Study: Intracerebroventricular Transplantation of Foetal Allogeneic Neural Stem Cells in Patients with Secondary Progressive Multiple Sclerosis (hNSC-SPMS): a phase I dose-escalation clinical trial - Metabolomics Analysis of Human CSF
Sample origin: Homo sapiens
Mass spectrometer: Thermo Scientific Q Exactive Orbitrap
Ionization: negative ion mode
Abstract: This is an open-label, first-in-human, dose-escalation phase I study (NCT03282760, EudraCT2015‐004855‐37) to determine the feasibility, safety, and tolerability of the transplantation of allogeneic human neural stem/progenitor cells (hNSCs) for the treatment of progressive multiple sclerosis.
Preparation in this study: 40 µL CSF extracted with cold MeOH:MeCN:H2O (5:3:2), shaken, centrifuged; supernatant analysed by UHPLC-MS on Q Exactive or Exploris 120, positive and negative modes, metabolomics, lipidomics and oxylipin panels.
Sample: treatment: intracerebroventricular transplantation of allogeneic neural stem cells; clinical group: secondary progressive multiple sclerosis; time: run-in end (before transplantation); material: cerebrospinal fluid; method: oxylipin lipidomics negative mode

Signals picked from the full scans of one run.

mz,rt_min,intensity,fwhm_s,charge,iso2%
499.072,4.74,5.1e4,2,1,64
455.268,4.74,2.4e4,2,-,-
115.919,4.75,2.1e5,19,-,-
333.138,4.75,4.2e4,4,-,-
156.894,4.75,3.7e4,18,-,-
379.144,4.75,2.9e4,3,-,-
164.895,4.75,2.4e4,17,-,-
165.066,4.75,2.3e4,9,-,-
559.039,4.76,3.1e4,3,1,-
451.023,4.76,2.9e4,2,-,-
295.032,4.76,2.4e4,2,-,-
569.068,4.76,2.1e4,2,-,-
659.118,4.77,1.4e5,2,1,44
271.228,4.77,1.3e5,3,1,-
434.991,4.77,3.1e4,3,-,-
595.101,4.77,2.4e4,3,-,-
525.041,4.78,9.6e4,2,1,30
649.089,4.78,5.7e4,2,1,74
613.113,4.78,2.1e4,2,-,-
583.029,4.78,3.8e4,3,1,-
471.081,4.79,4.1e4,1,-,-
495.121,4.79,3.0e4,1,-,-
331.053,4.79,2.9e5,2,1,-
313.043,4.79,2.3e5,2,-,-
493.124,4.79,1.8e5,2,-,-
685.116,4.79,9.1e4,1,1,-
339.291,4.79,7.9e4,2,-,-
443.063,4.79,5.7e4,2,-,-
315.039,4.79,3.0e4,1,-,-
407.086,4.80,2.1e5,2,1,-
340.203,4.80,8.6e4,4,-,-
635.426,4.80,6.9e4,3,-,-
615.074,4.80,4.9e4,1,-,-
387.061,4.80,9.5e4,3,-,-
729.179,4.80,5.4e4,20,-,-
613.076,4.81,2.1e5,4,-,-
527.021,4.81,1.4e5,3,-,-
223.676,4.81,3.1e5,3,-,-
239.669,4.81,2.1e5,3,-,-
224.671,4.81,2.1e5,3,-,-
240.664,4.81,1.8e5,4,-,-
433.012,4.81,1.8e5,3,-,-
307.035,4.81,1.7e5,1,-,-
387.097,4.81,1.3e5,3,-,-
224.675,4.82,2.4e5,3,-,-
117.054,4.82,2.0e5,42,-,-
284.085,4.82,1.7e5,2,-,-
299.051,4.82,1.2e5,2,-,-
139.006,4.82,1.2e5,7,-,-
165.816,4.82,9.4e4,3,-,-
210.066,4.82,3.2e5,3,-,-
226.007,4.82,3.1e5,3,-,-
118.961,4.82,3.1e5,2,-,-
221.048,4.82,2.3e5,2,-,-
103.039,4.82,2.2e5,4,-,-
137.026,4.82,2.0e5,2,-,-
207.087,4.82,2.0e5,3,-,-
285.082,4.82,1.8e5,3,-,-
242.039,4.82,1.8e5,2,-,-
297.244,4.82,1.7e5,3,-,-
227.004,4.82,1.5e5,3,-,-
147.029,4.82,1.5e5,2,-,-
431.033,4.82,1.4e5,4,-,-
299.259,4.82,1.3e5,4,-,-
126.055,4.82,1.1e5,3,-,-
521.082,4.82,1.1e5,3,-,-
225.757,4.82,1.0e5,3,-,-
551.148,4.83,2.9e5,3,1,-
127.050,4.83,1.9e5,2,-,-
192.980,4.83,1.2e5,3,-,-
437.079,4.83,1.2e5,2,-,-
133.985,4.83,1.2e5,3,-,-
243.035,4.83,1.2e5,4,-,-
561.041,4.83,1.0e5,4,-,-
222.317,4.83,9.8e4,3,-,-
567.142,4.83,9.3e4,3,-,-
282.995,4.84,2.3e5,4,-,-
169.034,4.84,2.1e5,3,-,-
503.067,4.84,3.0e5,2,-,-
135.047,4.84,2.9e5,4,-,-
271.013,4.84,2.8e5,2,-,-
347.011,4.84,2.0e5,1,-,-
377.039,4.84,1.8e5,2,-,-
325.217,4.84,1.5e5,2,-,-
511.234,4.84,1.5e5,4,-,-
357.014,4.85,2.7e5,4,-,-
241.447,4.85,1.4e5,1,-,-
373.798,4.85,1.2e5,2,-,-
593.454,4.85,9.5e4,3,-,-
307.035,4.85,8.3e4,2,-,-
293.180,4.85,6.2e4,3,-,-
424.075,4.86,7.3e4,2,-,-
213.149,4.86,5.7e4,25,-,-
653.301,4.86,5.7e4,2,-,-
171.102,4.86,8.1e4,25,-,-
443.349,4.86,8.0e4,2,-,-
660.027,4.86,7.7e4,2,-,-
659.081,4.86,6.1e4,1,-,-
199.170,4.86,4.4e4,2,-,-
315.058,4.87,2.1e5,3,-,-
659.027,4.87,1.1e5,3,-,-
505.052,4.87,9.7e4,3,-,-
101.932,4.87,4.6e4,7,-,-
135.055,4.87,2.5e4,2,-,-
423.074,4.87,1.9e5,3,-,-
425.071,4.87,1.0e5,2,-,-
121.028,4.87,5.7e4,25,-,-
141.066,4.87,4.7e4,16,-,-
125.071,4.87,3.6e4,14,-,-
300.025,4.88,1.4e5,5,-,-
223.119,4.88,6.7e4,4,-,-
131.070,4.88,6.7e4,4,-,-
206.996,4.88,6.6e4,1,-,-
106.040,4.88,6.5e4,15,-,-
411.158,4.88,6.2e4,14,-,-
586.988,4.88,5.7e4,2,-,-
178.098,4.88,4.8e4,15,-,-
108.044,4.88,3.9e4,8,-,-
134.046,4.88,3.8e4,2,-,-
164.082,4.88,3.6e4,2,-,-
107.024,4.88,3.4e4,1,-,-
434.012,4.88,2.7e4,2,-,-
114.933,4.88,2.6e4,23,-,-
150.055,4.88,2.6e4,10,-,-
134.893,4.88,2.3e4,7,-,-
297.244,4.88,1.3e5,2,1,-
301.023,4.88,1.3e5,4,-,-
249.149,4.88,7.5e4,2,-,-
429.297,4.88,4.6e4,2,-,-
317.055,4.88,4.1e4,2,-,-
307.047,4.88,3.2e4,3,-,-
159.102,4.88,3.0e4,24,-,-
161.893,4.88,2.5e4,13,-,-
174.001,4.88,2.0e4,13,-,-
337.206,4.89,2.9e5,3,1,-
483.041,4.89,1.1e5,2,1,50
131.034,4.89,4.9e4,2,-,-
595.121,4.89,3.0e4,4,-,-
127.086,4.89,2.4e4,23,-,-
451.058,4.89,5.3e4,2,-,-
509.065,4.89,3.5e4,2,-,-
102.955,4.89,3.4e4,14,-,-
164.895,4.89,2.8e4,10,-,-
117.018,4.89,2.4e4,21,-,-
199.133,4.90,4.3e4,24,-,-
153.102,4.90,3.3e4,23,-,-
215.092,4.90,2.6e4,13,-,-
593.122,4.91,7.5e4,26,-,-
657.158,4.91,5.5e4,14,-,-
255.196,4.91,4.3e4,17,-,-
161.045,4.91,2.5e4,9,-,-
416.980,4.91,2.4e4,1,-,-
313.165,4.91,2.2e4,17,-,-
243.160,4.91,2.1e4,11,-,-
597.081,4.91,2.2e5,2,1,39
137.026,4.91,5.5e4,11,-,-
397.159,4.91,3.8e4,6,-,-
159.893,4.91,3.7e4,24,-,-
249.978,4.91,3.0e4,22,-,-
633.058,4.91,2.9e4,2,-,-
257.212,4.91,2.8e4,2,-,-
201.113,4.91,2.4e4,17,-,-
571.112,4.91,2.2e4,8,-,-
369.301,4.92,5.9e4,3,-,-
156.894,4.92,3.6e4,14,-,-
475.175,4.92,2.9e4,5,-,-
321.220,4.92,2.2e4,3,-,-
239.443,4.92,5.3e4,4,-,-
241.119,4.92,2.0e4,11,-,-
407.187,4.93,1.9e5,6,1,-
467.124,4.93,6.6e4,5,1,-
445.317,4.93,4.8e4,2,-,-
242.943,4.93,2.7e4,13,-,-
509.101,4.94,3.3e5,2,1,24
301.006,4.94,2.8e5,3,-,-
343.053,4.94,1.6e5,3,-,-
228.966,4.94,1.2e5,3,-,-
223.375,4.94,1.1e5,4,-,-
222.678,4.94,8.3e4,2,-,-
239.445,4.94,7.5e4,3,-,-
347.011,4.94,4.2e4,2,-,-
149.071,4.94,3.9e4,24,-,-
520.385,4.94,3.1e4,2,-,-
128.034,4.94,2.7e4,24,-,-
342.199,4.94,2.6e4,6,-,-
373.797,4.94,2.4e4,1,-,-
499.072,4.94,3.2e5,3,1,51
645.066,4.94,2.3e5,2,1,34
419.051,4.94,2.2e5,3,1,21
441.033,4.94,1.7e5,3,1,19
540.331,4.94,1.3e5,3,1,-
553.127,4.94,1.3e5,2,1,28
347.244,4.94,1.2e5,2,1,-
635.037,4.94,7.6e4,2,1,75
509.009,4.94,6.6e4,2,1,28
271.013,4.94,5.9e4,3,-,-
302.005,4.94,5.6e4,2,-,-
491.090,4.94,4.6e4,2,-,-
377.038,4.94,4.6e4,2,-,-
567.143,4.94,3.5e4,2,-,-
418.959,4.94,3.1e4,3,-,-
526.091,4.94,3.1e4,3,-,-
337.215,4.94,2.7e4,3,-,-
608.318,4.94,2.1e4,1,-,-
345.050,4.94,2.1e4,2,-,-
212.129,4.94,2.1e4,12,-,-
577.088,4.94,2.0e4,2,-,-
689.092,4.95,3.1e4,2,-,-
409.136,4.95,2.7e4,2,-,-
759.044,4.95,2.4e4,1,-,-
667.047,4.95,2.3e4,2,-,-
713.054,4.95,2.3e4,2,-,-
583.029,4.95,7.4e4,3,1,40
222.684,4.95,5.0e4,4,-,-
165.066,4.95,2.6e4,20,-,-
164.820,4.95,2.6e4,6,-,-
341.270,4.96,2.4e4,4,-,-
307.195,4.97,1.5e5,3,-,-
647.109,4.97,3.3e4,2,-,-
537.096,4.97,3.3e4,3,-,-
649.107,4.97,2.7e4,2,-,-
164.926,4.97,2.5e4,19,-,-
648.110,4.97,2.4e4,2,-,-
381.232,4.97,1.4e5,3,1,-
269.212,4.97,1.3e5,13,1,-
567.438,4.98,3.2e5,4,1,8
635.426,4.99,4.4e4,4,1,-
299.051,4.99,3.3e4,3,-,-
585.449,4.99,2.8e4,4,-,-
627.496,4.99,2.5e4,4,-,-
597.081,5.00,1.9e5,3,1,34
643.087,5.00,6.0e4,3,1,31
417.211,5.00,2.7e4,8,-,-
633.058,5.00,2.2e4,2,-,-
423.074,5.00,1.5e5,3,1,49
425.258,5.00,7.3e4,3,1,-
469.284,5.00,4.3e4,3,-,-
472.328,5.00,3.9e4,3,-,-
237.044,5.00,2.4e4,3,-,-
513.310,5.00,2.2e4,3,-,-
499.072,5.01,3.2e5,2,1,55
343.053,5.01,2.7e5,2,1,14
441.033,5.01,2.2e5,2,1,16
228.966,5.01,1.8e5,2,-,-
553.127,5.01,1.2e5,2,1,21
271.013,5.01,9.7e4,2,-,-
302.005,5.01,8.0e4,2,-,-
377.038,5.01,7.3e4,3,-,-
463.234,5.01,6.3e4,15,1,-
303.003,5.01,6.2e4,2,-,-
727.444,5.01,5.7e4,2,1,-
347.011,5.01,5.5e4,3,-,-
227.165,5.01,3.7e4,23,-,-
391.092,5.01,2.9e4,2,-,-
526.091,5.01,2.8e4,2,-,-
229.965,5.01,2.7e4,2,-,-
281.249,5.01,2.3e4,12,-,-
389.059,5.01,2.2e4,2,-,-
283.264,5.02,1.1e5,5,1,-
446.161,5.02,3.9e4,3,-,-
317.055,5.02,2.1e4,5,-,-
226.006,5.02,1.8e5,7,1,-
299.202,5.02,1.5e5,2,1,-
347.244,5.02,1.4e5,2,1,-
544.386,5.02,1.2e5,3,1,-
566.347,5.02,8.3e4,3,1,-
593.454,5.02,6.8e4,4,1,-
227.201,5.02,6.7e4,3,-,-
337.215,5.02,4.4e4,3,-,-
351.252,5.02,3.3e4,5,-,-
367.189,5.02,3.1e4,2,-,-
116.920,5.02,3.0e4,11,-,-
208.976,5.02,2.5e4,5,-,-
452.278,5.02,2.4e4,2,-,-
227.004,5.03,1.3e5,6,-,-
451.059,5.03,4.2e4,3,-,-
256.236,5.03,3.6e4,6,-,-
432.033,5.03,2.9e4,5,-,-
613.075,5.03,7.3e4,3,1,39
429.286,5.03,3.2e4,3,-,-
674.129,5.03,3.1e4,2,-,-
659.082,5.03,2.3e4,2,-,-
701.166,5.03,2.1e4,2,-,-
647.110,5.04,2.2e5,3,1,75
653.406,5.04,7.8e4,3,1,-
307.047,5.04,5.7e4,3,-,-
291.016,5.04,3.1e4,2,-,-
509.101,5.05,1.2e5,4,1,24
233.028,5.05,2.9e4,3,-,-
356.187,5.05,2.6e4,3,-,-
159.009,5.05,2.4e4,3,-,-
569.068,5.05,1.6e5,3,1,33
315.058,5.05,1.3e5,6,-,-
559.039,5.05,6.7e4,2,1,67
433.012,5.05,6.4e4,5,1,22
451.023,5.05,3.2e4,2,-,-
375.025,5.06,7.6e4,8,1,15
342.265,5.06,3.4e4,2,-,-
298.157,5.07,2.6e4,22,-,-
483.041,5.07,1.5e5,5,1,51
537.096,5.08,6.9e4,4,1,-
507.031,5.08,6.7e4,6,-,-
502.375,5.08,3.6e4,2,-,-
551.112,5.08,2.7e4,2,-,-
162.019,5.08,3.5e4,25,-,-
531.318,5.09,8.7e4,3,1,-
699.077,5.10,1.1e5,5,1,-
653.087,5.10,9.5e4,4,-,-
643.059,5.10,3.9e4,3,1,-
449.312,5.10,3.7e4,7,-,-
607.067,5.10,2.8e4,2,-,-
639.127,5.10,2.6e4,4,1,-
607.000,5.10,2.4e4,3,-,-
534.021,5.10,2.4e4,1,-,-
275.971,5.10,2.3e4,2,-,-
453.037,5.10,2.9e5,3,1,-
671.100,5.10,2.1e5,3,1,49
602.089,5.10,1.8e5,4,1,31
350.970,5.10,1.5e5,3,1,16
274.972,5.10,1.3e5,3,-,-
507.002,5.10,1.1e5,3,1,-
491.090,5.10,1.0e5,3,1,-
643.141,5.10,6.7e4,4,1,32
641.017,5.10,4.3e4,3,1,54
471.025,5.10,3.2e4,3,-,-
655.087,5.10,3.2e4,3,-,-
615.110,5.10,2.9e4,3,-,-
537.077,5.10,2.5e4,2,-,-
539.094,5.11,2.5e5,3,1,29
347.011,5.11,2.4e5,3,1,14
232.924,5.11,2.2e5,3,-,-
465.056,5.11,1.4e5,3,1,60
667.049,5.11,1.3e5,3,1,36
731.067,5.11,1.2e5,3,1,51
305.964,5.11,1.1e5,3,-,-
306.961,5.11,8.9e4,3,-,-
393.017,5.11,7.7e4,3,1,-
627.109,5.11,7.3e4,4,1,-
561.057,5.11,6.8e4,4,1,-
564.345,5.11,5.1e4,3,1,-
589.070,5.11,5.1e4,3,1,28
533.006,5.11,3.5e4,3,-,-
317.019,5.11,3.4e4,3,-,-
624.109,5.11,3.3e4,3,-,-
389.059,5.11,3.1e4,3,-,-
478.294,5.11,3.0e4,3,-,-
563.036,5.11,3.0e4,4,-,-
713.053,5.11,2.7e4,3,1,-
342.960,5.11,2.6e4,3,-,-
513.059,5.11,2.0e4,2,-,-
635.037,5.11,2.0e5,3,1,73
645.066,5.11,1.7e5,3,1,51
448.046,5.11,4.9e4,2,-,-
191.019,5.11,4.8e4,24,-,-
527.021,5.11,4.3e4,2,-,-
490.998,5.11,2.9e4,4,-,-
320.977,5.11,2.4e4,2,-,-
315.058,5.12,1.6e5,2,-,-
418.959,5.12,1.4e5,3,1,22
701.428,5.12,1.1e5,3,1,-
647.110,5.12,1.1e5,3,1,63
240.064,5.12,9.3e4,4,-,-
725.323,5.12,8.4e4,3,1,-
623.126,5.12,7.6e4,4,1,25
581.048,5.12,5.9e4,3,1,41
691.399,5.12,5.3e4,3,1,-
698.287,5.12,5.2e4,2,-,-
654.088,5.12,4.9e4,4,-,-
701.165,5.12,4.4e4,2,1,-
233.924,5.12,4.1e4,3,-,-
316.057,5.12,3.6e4,2,-,-
525.043,5.12,3.4e4,2,-,-
576.998,5.12,3.4e4,2,-,-
611.134,5.12,3.3e4,2,-,-
638.126,5.12,3.2e4,3,-,-
164.818,5.12,2.7e4,5,-,-
690.093,5.12,2.1e4,2,-,-
659.028,5.13,1.6e5,3,1,42
701.075,5.13,6.6e4,5,1,-
223.375,5.13,5.0e4,3,-,-
539.013,5.13,3.8e4,4,-,-
239.445,5.13,3.6e4,3,-,-
165.261,5.13,3.5e4,3,-,-
689.092,5.13,2.8e4,3,-,-
739.339,5.13,2.6e4,2,-,-
373.063,5.13,1.2e5,3,-,-
369.141,5.13,7.8e4,3,1,-
257.212,5.13,2.4e4,5,-,-
372.066,5.14,2.0e5,3,-,-
415.147,5.14,3.9e4,3,-,-
238.672,5.14,2.5e4,7,-,-
333.138,5.14,8.3e4,2,-,-
583.257,5.14,4.0e4,2,-,-
505.302,5.15,2.4e4,2,-,-
351.221,5.16,5.8e4,3,-,-
613.076,5.16,6.3e4,4,1,39
553.037,5.16,2.9e4,4,1,-
573.091,5.18,4.5e4,3,-,-
357.014,5.19,3.0e5,3,1,18
477.370,5.19,3.1e4,3,-,-
